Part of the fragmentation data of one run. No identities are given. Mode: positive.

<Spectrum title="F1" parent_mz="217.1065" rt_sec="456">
<MZ>128.9810 133.9270 133.9648 140.0038 158.0091 166.0746 169.9929 174.9548 177.0190 184.9974 188.1325 193.0107 217.1049</MZ>
<intensity>126 80 55 101 60 181 126 126 161 171 156 80 1000</intensity>
</Spectrum>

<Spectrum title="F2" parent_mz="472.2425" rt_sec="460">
<MZ>81.0322 116.0120 124.9988 162.0250 162.9948 174.9818 179.0481 184.0746 185.0439 228.0837 233.0575 264.2791 282.1105 303.8553 308.0919 309.0870 335.2570 339.7228 346.0407 347.0431 364.0540 380.1527 414.2482 425.7368 452.2628 453.0958 453.7375 461.1883 461.6823 463.1815 463.2379 463.6624 463.7410 464.7491 470.2874 472.2433</MZ>
<intensity>80 90 167 103 70 62 118 1000 67 62 111 66 87 61 262 151 134 57 64 62 111 69 69 67 61 79 69 174 84 87 470 64 295 61 66 152</intensity>
</Spectrum>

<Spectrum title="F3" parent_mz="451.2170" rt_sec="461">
<MZ>81.0338 130.0473 136.0779 142.0277 162.0207 173.0185 179.0481 180.0525 197.0739 245.0599 282.2804 283.2663 291.9877 306.2712 308.0904 309.0512 309.0988 313.2724 314.2856 319.2390 323.0988 327.0429 367.2855 372.2010 377.6868 378.1998 383.7188 388.9025 413.2354 435.3177 436.3241 442.1771 442.2115 443.2278 448.1387 451.2144</MZ>
<intensity>37 38 36 1000 91 38 303 36 46 65 110 37 36 36 548 56 111 179 36 38 80 43 76 76 43 78 37 36 50 187 99 79 364 58 43 118</intensity>
</Spectrum>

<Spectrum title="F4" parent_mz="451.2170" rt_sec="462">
<MZ>85.1030 101.1095 123.0301 130.0530 142.0266 143.0340 147.9538 177.0263 179.0475 184.0713 184.9819 198.0642 217.9438 226.0465 231.0418 245.1241 282.2766 308.0943 309.0837 313.2728 322.1884 329.8916 335.0173 346.9673 350.1842 367.1535 371.6927 375.1858 411.0193 413.9897 434.0477 435.3132 436.2635 442.2112 448.1421 449.3392</MZ>
<intensity>185 108 96 201 1000 137 169 137 293 157 116 145 161 92 141 96 129 229 157 205 225 145 104 96 100 133 120 165 96 108 96 253 104 538 133 112</intensity>
</Spectrum>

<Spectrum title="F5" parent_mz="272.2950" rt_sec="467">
<MZ>83.0212 115.0367 124.9555 128.0633 136.9298 148.0491 157.0224 165.1272 169.1187 177.1610 182.9974 185.8168 196.8996 205.1935 213.0820 219.1159 232.9913 250.8929 252.0427 272.2965</MZ>
<intensity>83 69 55 80 132 198 46 63 80 83 86 40 72 63 46 109 66 89 66 1000</intensity>
</Spectrum>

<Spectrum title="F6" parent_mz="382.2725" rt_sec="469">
<MZ>83.0797 85.0307 125.8811 136.9271 140.9973 161.1184 178.9761 181.9988 192.9858 196.8498 201.1133 230.0802 244.9060 253.0765 266.2838 267.2845 277.1084 282.2791 284.2205 284.2560 284.2940 285.3000 289.0738 295.1697 317.8643 333.3455 341.1961 343.1255 352.2146 357.9689 358.9491 364.2592 378.0746 380.0617 380.2597 382.2703</MZ>
<intensity>51 72 36 47 36 45 45 38 47 47 74 55 59 40 457 114 42 44 44 66 799 299 55 95 45 51 51 59 38 38 55 97 42 45 49 1000</intensity>
</Spectrum>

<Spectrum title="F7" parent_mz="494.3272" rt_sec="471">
<MZ>84.0464 91.0515 104.1061 130.0515 155.8868 162.0215 166.0628 177.0316 179.0457 180.0539 184.0745 185.0790 186.0796 199.0625 226.0619 230.1182 233.0546 240.0126 244.9543 259.1190 271.9678 308.0907 311.2486 335.2582 346.0384 425.7399 437.1870 450.1776 455.2132 476.3246 483.2521 483.4586 483.7397 484.2562 492.2574 494.3274</MZ>
<intensity>41 47 56 75 59 104 42 46 92 65 1000 113 49 43 54 41 92 42 41 45 51 295 63 64 65 52 45 74 79 46 198 41 59 91 52 577</intensity>
</Spectrum>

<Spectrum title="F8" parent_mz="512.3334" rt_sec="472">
<MZ>103.0467 104.1069 112.0220 124.9989 134.9674 135.0521 141.0931 174.9452 176.9384 184.0741 185.0836 186.0786 186.9810 203.0702 217.0408 246.0565 256.9864 260.9040 298.9955 301.1322 322.9044 358.2154 368.0834 371.9094 463.1254 463.2465 470.9890 471.4764 482.6813 489.7525 494.3269 495.3206 502.1958 503.2302 509.7032 512.3340</MZ>
<intensity>27 203 33 135 47 34 27 27 39 729 28 65 33 28 34 35 35 31 31 38 31 28 28 32 34 38 34 45 36 42 56 37 42 30 37 1000</intensity>
</Spectrum>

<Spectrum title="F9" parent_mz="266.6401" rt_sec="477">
<MZ>86.0988 105.1093 107.0882 112.9904 118.9179 127.0038 131.0094 148.0403 156.9548 160.0423 184.0727 186.0501 192.9626 198.9666 202.1029 202.9013 205.0377 209.1541 220.8802 223.9719 232.0148 234.9981 246.1101 251.1447 255.0246 258.0361</MZ>
<intensity>355 107 126 178 173 112 229 117 234 135 1000 135 187 154 126 168 126 140 122 122 178 140 107 210 140 257</intensity>
</Spectrum>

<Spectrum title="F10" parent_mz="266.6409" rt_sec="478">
<MZ>77.0411 95.0870 97.0972 104.1074 112.9925 114.0001 120.0818 126.0991 135.0037 135.0460 136.9324 140.8954 149.0385 155.0177 156.9682 162.9475 165.0027 166.0598 167.0410 172.9530 177.0168 184.0801 198.9657 210.9668 211.0644 224.1101 226.8926 229.0162 237.0960 239.1258 240.0996 242.9511</MZ>
<intensity>354 354 446 461 769 492 354 308 923 400 415 523 708 292 508 323 492 354 415 323 461 1000 492 539 354 539 308 431 385 338 400 323</intensity>
</Spectrum>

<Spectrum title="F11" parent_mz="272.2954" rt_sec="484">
<MZ>86.0756 110.9747 118.9216 120.9348 131.0195 136.9316 137.9317 140.9195 154.9445 163.9523 167.0401 172.9543 177.9649 190.0332 192.9566 210.9650 211.1687 219.1037 223.1003 228.9782 230.2444 231.0752 254.2849 255.2891 264.1045 272.2952</MZ>
<intensity>18 29 101 15 21 203 15 13 89 17 17 19 24 20 37 48 17 14 20 86 14 17 73 14 14 1000</intensity>
</Spectrum>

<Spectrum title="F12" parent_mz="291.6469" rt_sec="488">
<MZ>79.0548 95.0846 118.9254 125.9886 132.0224 134.9592 153.9356 154.9376 155.0038 167.0462 169.0194 178.1981 180.9557 181.0297 184.0776 186.0093 189.8743 190.9348 195.1786 198.0544 198.9711 206.9764 209.0478 209.1153 217.9960 240.1029 244.0759 249.0471 250.9147 255.2234 266.1378 266.9451 269.1525 274.1112 277.1819</MZ>
<intensity>247 726 657 288 452 274 288 260 233 288 288 397 781 301 315 315 233 507 466 479 644 260 219 247 288 1000 205 247 288 233 329 329 329 288 219</intensity>
</Spectrum>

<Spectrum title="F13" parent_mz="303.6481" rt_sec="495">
<MZ>79.0528 81.0669 88.0383 91.0556 104.1092 118.9173 131.0018 136.9323 139.0337 162.9482 164.1518 166.0654 167.9541 180.9615 183.0196 184.0706 185.0546 192.9567 202.1255 210.9678 211.9744 212.2380 240.0979 243.9371 266.1476 284.3111 295.1448 296.0623 296.1444 302.1097</MZ>
<intensity>249 181 514 215 237 249 169 1000 192 288 226 169 237 362 198 463 175 237 164 164 169 520 288 164 186 350 277 186 175 169</intensity>
</Spectrum>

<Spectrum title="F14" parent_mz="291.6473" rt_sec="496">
<MZ>97.0971 104.1065 105.0728 108.0918 117.0696 131.0863 133.1068 138.0035 153.1111 158.0398 162.9554 184.0746 186.0798 186.9174 193.0077 203.0032 207.9352 213.0254 214.9128 216.9578 218.9285 221.0931 233.9565 239.9560 240.1046 249.1250 252.9670 255.1334 269.9808 271.9821 273.0278 274.0994</MZ>
<intensity>561 537 561 561 976 780 708 854 732 732 1000 976 585 610 878 683 585 780 708 610 610 683 854 537 634 732 683 585 951 976 561 512</intensity>
</Spectrum>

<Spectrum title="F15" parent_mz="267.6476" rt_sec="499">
<MZ>86.0974 104.1100 113.9939 118.9218 136.9315 139.0338 151.1151 158.0359 162.9488 167.0704 181.0249 184.0748 185.0789 198.9648 211.1420 216.9866 229.1092 240.0301 240.1013 241.0986 242.1033 244.0324 251.1670 254.9934</MZ>
<intensity>90 102 88 263 285 201 82 147 232 102 113 938 121 104 201 96 68 192 1000 76 73 73 93 85</intensity>
</Spectrum>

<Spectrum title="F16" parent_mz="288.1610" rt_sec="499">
<MZ>85.0993 104.0709 104.1083 118.9193 123.1144 124.9992 137.9669 167.0474 176.0322 184.0726 191.1828 198.9716 206.9938 209.0752 222.0204 222.1246 227.0808 240.0988 245.8725 249.0305 267.8813 268.1172 268.1476 268.3336 270.2425 272.9166 277.1529 286.1620</MZ>
<intensity>51 55 239 138 53 142 101 55 63 761 61 67 53 51 53 51 51 540 61 65 63 130 394 83 59 59 1000 122</intensity>
</Spectrum>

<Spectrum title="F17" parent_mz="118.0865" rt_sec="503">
<MZ>76.9337 94.9423 110.9769 118.0851</MZ>
<intensity>44 65 77 1000</intensity>
</Spectrum>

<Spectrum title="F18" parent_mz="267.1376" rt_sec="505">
<MZ>118.9214 122.9091 132.0856 136.9318 154.9416 156.8864 172.9299 172.9523 174.9480 190.9630 192.9550 194.1360 194.9518 210.9688 211.9747 216.9799 228.9768 233.0533 244.8952 247.1330 247.2634 251.2013 255.7564 256.1324 256.9207 257.3166 265.1342</MZ>
<intensity>260 98 79 1000 566 66 101 307 108 95 82 63 63 484 82 66 411 70 101 101 120 73 142 199 117 76 136</intensity>
</Spectrum>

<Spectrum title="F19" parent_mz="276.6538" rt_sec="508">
<MZ>86.0172 95.0860 96.0912 97.0995 99.9846 112.9911 113.1348 116.0713 132.0066 137.0017 165.1709 180.9623 184.0794 187.9289 198.0939 198.9690 206.9220 219.0981 219.2072 224.1036 233.1312 237.9971 240.0747 252.9615 256.0000 256.9479 257.9952 259.0267 267.8645 270.9617 274.9813</MZ>
<intensity>362 345 535 448 535 396 448 741 396 414 655 517 1000 362 638 328 414 362 345 448 396 604 379 414 828 414 345 931 586 517 345</intensity>
</Spectrum>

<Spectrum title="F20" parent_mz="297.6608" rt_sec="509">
<MZ>81.0677 85.1000 104.1066 113.1387 118.9204 123.1166 136.9314 151.1443 162.9489 180.9530 181.0209 184.0733 195.9316 198.0872 199.9408 237.9914 239.2359 240.1017 240.2443 256.0009 257.1291 258.0029 259.0157 267.1291 272.9926 275.1306 277.1530 282.0416 286.1527 294.1136 294.1452</MZ>
<intensity>181 235 235 206 185 202 164 168 198 252 164 521 164 256 260 353 748 761 227 1000 202 277 214 181 231 227 567 223 235 164 227</intensity>
</Spectrum>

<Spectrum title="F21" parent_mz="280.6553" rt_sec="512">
<MZ>79.0568 86.0977 95.0829 99.9872 118.9255 135.1240 135.9365 136.9317 137.1358 154.9441 156.1027 158.0369 162.9480 167.0452 170.0615 175.0780 176.9621 180.9554 184.0724 185.0737 195.1339 210.9258 210.9820 215.9295 228.9845 232.8709 233.0464 238.9379 239.2527 240.1009 241.1069 242.2847 246.2329 252.9300 254.9307 261.2336</MZ>
<intensity>139 210 101 118 118 151 206 219 101 92 105 139 101 172 118 101 105 134 618 113 256 109 101 160 101 113 134 105 160 1000 101 219 97 113 122 147</intensity>
</Spectrum>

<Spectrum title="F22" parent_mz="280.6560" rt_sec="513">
<MZ>86.0988 97.0672 112.0128 112.1021 136.9278 147.0023 149.1420 156.8923 163.0436 166.0627 183.9826 184.0687 190.9358 192.9843 195.1383 197.9125 198.9646 204.0621 210.9647 211.0620 215.9320 220.1294 240.1034 259.9027 279.0719</MZ>
<intensity>153 102 138 109 95 142 87 185 80 175 131 116 120 80 91 84 87 146 116 84 109 189 1000 153 87</intensity>
</Spectrum>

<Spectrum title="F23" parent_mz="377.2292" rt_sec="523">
<MZ>86.1003 86.9922 95.0820 96.0804 113.0338 121.0895 124.9986 132.0114 135.1164 137.0435 137.1002 138.1300 145.0972 180.1422 184.0264 184.0740 184.9269 185.0750 186.0706 199.1505 210.1543 213.0960 217.1656 236.9160 254.1660 258.1324 264.8635 320.9701 325.2304 334.1356 340.2941 345.1520 348.9925 367.2935 375.2143 377.2307</MZ>
<intensity>33 40 45 36 31 38 102 27 25 26 25 35 27 73 33 885 29 46 28 27 42 29 27 29 47 46 26 31 59 26 35 41 29 27 81 1000</intensity>
</Spectrum>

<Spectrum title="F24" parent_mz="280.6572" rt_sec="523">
<MZ>88.0386 104.1093 112.9892 118.9215 124.9970 125.1338 136.9282 156.8929 157.0143 158.9050 162.9492 167.0402 171.0190 175.0745 184.0791 197.1558 197.9096 198.9702 199.8759 210.8424 210.9380 210.9645 215.9211 216.8917 218.8712 224.1125 228.9767 237.0270 241.8895 247.0010 253.9513 259.0652 269.1596 271.1396 278.2289</MZ>
<intensity>371 829 514 1000 329 343 643 643 357 300 343 386 314 286 729 514 443 514 371 357 314 329 314 428 329 400 628 314 428 371 400 400 686 414 329</intensity>
</Spectrum>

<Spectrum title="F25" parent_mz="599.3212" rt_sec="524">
<MZ>83.0862 99.0818 104.1086 155.0123 166.0559 173.0166 184.0742 196.0329 261.0405 265.2550 282.0456 299.0563 321.3276 335.0763 339.2897 340.2971 341.2965 354.7119 388.8779 415.0095 420.2719 427.3047 435.7071 461.1809 482.4991 496.6819 542.3251 544.3822 578.3583 581.3078 581.3477 582.3088 584.3073 596.3737 597.3733 599.3207</MZ>
<intensity>23 22 93 72 32 48 420 22 25 40 22 29 36 46 1000 295 29 31 22 23 24 26 28 23 23 30 25 30 26 164 33 93 25 441 181 23</intensity>
</Spectrum>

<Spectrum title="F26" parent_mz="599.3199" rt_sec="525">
<MZ>93.0682 104.1086 130.0527 149.1347 153.1150 155.0078 161.1310 183.8453 184.0737 191.1823 247.2357 261.0374 289.2852 335.0709 339.2903 340.2959 341.2878 356.8022 361.1094 363.8617 364.0066 386.8067 389.3196 413.3048 462.8874 511.2759 524.0411 546.2374 578.3654 581.3139 582.3226 583.3248 588.3270 596.3534 596.3787 597.3794</MZ>
<intensity>56 224 48 44 44 136 70 44 405 51 59 73 44 112 1000 158 59 43 51 51 44 41 41 68 45 65 48 43 45 315 80 84 47 114 117 138</intensity>
</Spectrum>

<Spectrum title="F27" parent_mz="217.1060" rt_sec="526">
<MZ>110.9798 123.0722 127.0331 133.9318 135.9262 139.0598 140.9998 151.9389 174.9586 182.1104 192.9721 207.9840 217.1041</MZ>
<intensity>45 58 26 122 33 59 49 171 31 47 45 40 1000</intensity>
</Spectrum>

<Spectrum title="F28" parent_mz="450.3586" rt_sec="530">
<MZ>85.0288 95.0848 123.1188 144.1024 146.9718 166.0879 184.0732 185.0714 187.0682 195.9401 206.2039 214.8601 228.9545 243.0090 246.1717 249.1143 267.1587 297.2095 307.1880 312.2969 319.2029 321.1989 327.8134 340.3242 353.9497 360.8902 361.8298 373.7373 375.1279 395.3866 404.8976 422.2310 435.1844 436.3373 443.7717 450.3587</MZ>
<intensity>107 40 34 89 55 34 109 36 45 34 34 65 36 37 42 34 34 39 50 50 50 36 50 37 40 40 34 50 36 50 40 37 42 39 39 1000</intensity>
</Spectrum>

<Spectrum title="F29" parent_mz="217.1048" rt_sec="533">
<MZ>125.0578 131.0409 133.9313 133.9723 135.9268 155.0768 176.0214 176.8977 176.9560 177.0109 181.0324 185.0356 187.0937 192.9379 197.9195 198.9203 198.9506 213.9635 217.1074</MZ>
<intensity>48 74 193 41 74 69 112 50 48 48 53 67 57 62 45 60 53 69 1000</intensity>
</Spectrum>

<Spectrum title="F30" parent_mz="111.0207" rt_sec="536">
<MZ>77.9840 77.9982 78.9998 79.0194 79.9978 81.0143 82.9953 87.0051 88.0042 90.0082 92.9987 94.0010 96.0087 97.0101 97.9992 98.0158 99.0151 100.0117 100.0302 101.0108 103.9038 105.0159 106.0128 109.0182</MZ>
<intensity>131 193 680 255 153 98 146 688 567 124 127 142 313 1000 127 164 447 178 51 58 95 109 95 120</intensity>
</Spectrum>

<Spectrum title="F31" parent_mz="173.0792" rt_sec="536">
<MZ>80.0580 85.1016 110.9692 125.9606 131.9307 148.9392 151.9386 152.0295 155.9760 159.9636 160.0937 173.0803</MZ>
<intensity>88 80 92 88 239 76 139 96 147 131 131 1000</intensity>
</Spectrum>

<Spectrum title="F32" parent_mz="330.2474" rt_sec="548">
<MZ>80.9512 81.0707 87.0247 91.0525 95.0491 97.0997 117.0721 123.0274 125.0046 143.0017 155.0083 165.0036 184.0725 207.1262 226.2533 229.9302 237.9675 238.0007 240.0985 240.2715 241.1034 254.9684 259.7959 268.9989 270.1006 284.2380 285.2406 287.9631 291.1354 295.0732 299.6790 311.9753 313.2240 323.1175 328.3294 330.2475</MZ>
<intensity>75 123 80 83 86 88 80 75 88 86 91 78 158 78 115 78 94 88 160 131 72 80 78 83 80 184 136 110 83 78 75 80 131 83 118 1000</intensity>
</Spectrum>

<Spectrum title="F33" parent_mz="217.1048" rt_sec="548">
<MZ>109.1011 117.9614 133.9325 133.9765 135.9196 151.9421 153.9415 155.9740 160.0913 170.0785 174.9551 194.1000 217.1060</MZ>
<intensity>43 29 162 52 60 26 28 24 48 43 38 41 1000</intensity>
</Spectrum>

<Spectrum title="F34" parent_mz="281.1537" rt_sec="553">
<MZ>95.0840 110.1026 112.0189 118.9250 131.0030 133.0269 136.9321 138.0767 140.9239 154.9444 163.9761 172.9485 184.0762 192.8924 192.9366 193.0423 209.8874 210.9225 213.9654 215.9250 216.9154 228.9813 239.0046 241.8910 254.0105 266.1077 268.9990 270.1432 279.1515</MZ>
<intensity>323 269 312 258 280 258 968 258 258 1000 269 441 624 441 280 323 602 312 355 226 226 753 280 258 419 301 280 656 280</intensity>
</Spectrum>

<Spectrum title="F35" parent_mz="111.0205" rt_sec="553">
<MZ>78.0005 83.9981 87.0041 88.0046 89.0028 90.0109 91.9895 96.0088 97.0094 98.0036 99.0144 99.0602 100.0126 101.9513 105.0178 106.0153 109.0190</MZ>
<intensity>199 81 603 1000 127 208 92 179 496 156 153 43 245 66 58 225 196</intensity>
</Spectrum>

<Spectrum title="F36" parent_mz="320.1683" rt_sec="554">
<MZ>86.0959 95.0882 104.1093 112.9908 131.0027 137.1365 163.0173 180.9663 181.0289 184.0606 194.9810 205.0615 213.1099 228.9792 240.0988 241.8948 244.0214 257.0764 257.9544 258.0170 265.1473 277.9299 281.8437 282.1654 284.0358 291.1492 291.1766 296.0556 299.6720 307.1708 309.1516 309.1800 314.0058 314.0357 314.0665 320.1718</MZ>
<intensity>234 243 224 346 262 224 346 364 224 262 234 206 252 215 280 234 234 234 252 355 234 318 290 1000 271 402 757 206 832 318 262 495 327 336 262 280</intensity>
</Spectrum>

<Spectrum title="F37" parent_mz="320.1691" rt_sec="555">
<MZ>93.0682 112.9889 118.9219 144.9767 158.0360 162.9498 167.0285 180.9560 184.0737 196.9501 199.9403 203.0833 210.9684 240.0343 240.0949 243.0627 258.0045 269.9698 272.1697 272.9778 275.0091 275.1194 275.9659 282.1719 287.1279 290.3615 291.1655 295.0069 298.1614 299.7726 300.0332 309.6725 314.0272 314.0697 317.0327</MZ>
<intensity>169 377 315 223 185 631 377 531 1000 238 438 169 185 161 161 200 177 215 208 223 338 254 177 500 254 177 754 185 169 315 161 354 362 392 161</intensity>
</Spectrum>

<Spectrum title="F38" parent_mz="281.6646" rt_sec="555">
<MZ>97.0664 104.1093 112.9908 118.9189 125.0011 131.0022 136.9343 149.0257 154.9393 158.0332 162.9480 167.0456 180.9585 184.0730 192.9593 198.9666 210.9667 228.9802 240.0380 240.0995 244.0233 258.0464 270.1470</MZ>
<intensity>106 420 662 447 232 411 334 109 139 209 169 176 176 1000 169 106 278 328 136 265 109 169 176</intensity>
</Spectrum>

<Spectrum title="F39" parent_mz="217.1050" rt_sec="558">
<MZ>100.1132 135.9238 156.8864 159.0068 163.9255 169.9488 173.9839 174.9003 174.9627 176.9467 190.9960 193.0019 217.1049</MZ>
<intensity>49 112 73 71 49 46 54 68 68 59 71 61 1000</intensity>
</Spectrum>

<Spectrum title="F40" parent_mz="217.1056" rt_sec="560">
<MZ>74.9296 97.1022 116.9879 122.9123 129.1273 135.9252 146.9956 168.0229 171.0122 173.1182 176.9503 177.0999 192.0002 192.8736 202.1006 204.1340 213.0173 217.1033</MZ>
<intensity>53 53 48 75 50 123 50 55 80 50 43 35 105 45 58 33 48 1000</intensity>
</Spectrum>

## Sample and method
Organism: Mus musculus
Instrument: Bruker impact HD (Q-TOF)
Study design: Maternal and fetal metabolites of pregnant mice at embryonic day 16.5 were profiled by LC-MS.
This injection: time: embryonic day 16.5
Study: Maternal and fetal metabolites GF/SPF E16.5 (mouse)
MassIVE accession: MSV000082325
